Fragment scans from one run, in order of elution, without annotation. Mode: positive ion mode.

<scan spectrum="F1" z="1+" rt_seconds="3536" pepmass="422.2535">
<mz_array>114.8652 153.0840 157.0893 175.0030 187.1480 191.2369 223.9823 236.0574 278.7810 304.0175 341.9781 351.2172 355.8904 356.2263 387.2651 388.2285 390.7834 396.0490 405.2747 406.0346 407.9820 410.4312</mz_array>
<intensity_array>6 8 6 11 6 6 12 5 7 7 6 11 16 15 13 7 6 12 100 33 6 5</intensity_array>
</scan>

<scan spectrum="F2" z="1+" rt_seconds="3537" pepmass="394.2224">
<mz_array>109.1437 112.8917 120.8995 128.9093 133.0834 136.8900 145.1923 209.1170 223.2471 253.1685 255.2666 277.8925 309.8428 323.0824 349.0835 362.1328 366.0877 367.0715 374.8142 375.9026 376.0363 377.1133 377.1957</mz_array>
<intensity_array>5 6 6 6 6 7 6 45 6 6 7 6 6 18 16 6 40 61 7 10 6 62 100</intensity_array>
</scan>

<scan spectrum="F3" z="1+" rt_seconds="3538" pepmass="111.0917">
<mz_array>53.0166 58.0645 62.9594 73.9325 80.1096 87.0727</mz_array>
<intensity_array>46 100 51 46 50 54</intensity_array>
</scan>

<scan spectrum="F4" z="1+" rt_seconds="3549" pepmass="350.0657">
<mz_array>304.0241 322.0346 340.0453 350.0659</mz_array>
<intensity_array>12 100 2 53</intensity_array>
</scan>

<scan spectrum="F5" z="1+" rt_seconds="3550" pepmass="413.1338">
<mz_array>104.9656 107.9181 117.1064 139.1663 142.9108 143.1185 146.9180 175.0029 214.8843 257.2575 270.1628 277.2494 306.0749 342.7064 345.9621 351.0696 368.0766 369.0800 386.0674 395.0663 396.0689 396.1274 397.0559 397.0719</mz_array>
<intensity_array>4 5 4 5 5 3 4 7 4 5 4 4 5 5 4 4 13 100 22 14 65 63 4 4</intensity_array>
</scan>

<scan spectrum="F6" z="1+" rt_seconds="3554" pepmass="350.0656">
<mz_array>304.0242 305.0275 322.0347 323.0380 340.0452 350.0661</mz_array>
<intensity_array>9 3 100 33 2 11</intensity_array>
</scan>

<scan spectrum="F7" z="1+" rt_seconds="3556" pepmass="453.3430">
<mz_array>209.1649 210.1490 210.1683 226.1915 227.1948 228.1595 326.2801 335.2442 336.2282 337.2316 343.3067 417.3223 418.3259 435.3331 436.3365 444.8385 453.3438</mz_array>
<intensity_array>32 7 4 10 1 2 3 2 22 4 2 5 1 100 38 1 6</intensity_array>
</scan>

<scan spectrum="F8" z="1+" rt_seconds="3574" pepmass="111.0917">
<mz_array>52.9086 58.0645 61.0674 91.9002</mz_array>
<intensity_array>35 100 26 35</intensity_array>
</scan>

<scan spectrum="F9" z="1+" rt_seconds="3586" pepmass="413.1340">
<mz_array>113.8593 151.9711 172.7896 175.0034 175.8226 184.9095 204.1041 245.2777 256.0358 304.0234 306.0747 335.2069 336.6690 342.0760 365.2913 368.0771 369.0799 376.2360 380.9644 386.0667 392.2247 395.0656 396.0699 396.1276 397.0722 399.8510 404.7814 413.1357</mz_array>
<intensity_array>3 3 2 4 2 3 3 2 3 3 4 4 3 3 3 10 100 3 3 7 3 12 41 47 5 3 3 2</intensity_array>
</scan>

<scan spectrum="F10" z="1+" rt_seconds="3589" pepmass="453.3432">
<mz_array>209.1650 210.1490 210.1683 226.1915 227.1949 228.1594 326.2802 335.2442 336.2282 337.2316 343.3068 417.3225 418.3265 435.3332 436.3365 444.8387 453.3437</mz_array>
<intensity_array>37 7 5 12 2 2 3 2 25 5 3 5 2 100 53 1 8</intensity_array>
</scan>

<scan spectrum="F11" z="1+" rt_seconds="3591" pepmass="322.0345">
<mz_array>236.1057 295.0240 303.0401 304.0242 322.0348</mz_array>
<intensity_array>1 1 23 100 14</intensity_array>
</scan>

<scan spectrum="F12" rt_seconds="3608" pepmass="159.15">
<mz_array>77.0053 81.0699 86.0838 96.9609 114.0914 115.0952 115.1230 117.0367 131.0524 140.1071 141.0730 141.1104 141.1388 142.1228 149.0631</mz_array>
<intensity_array>8 2 1 2 4 2 100 20 57 4 3 6 1 2 2</intensity_array>
</scan>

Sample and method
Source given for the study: environmental samples
Acquired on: LTQ Orbitrap Velos Pro
Sample: setting: West Elk stream; microcosm type: biotic; health: hydraulic fracturing unimpacted; time: day 28; material: stream water; treatment: DBNPA biocide
Project: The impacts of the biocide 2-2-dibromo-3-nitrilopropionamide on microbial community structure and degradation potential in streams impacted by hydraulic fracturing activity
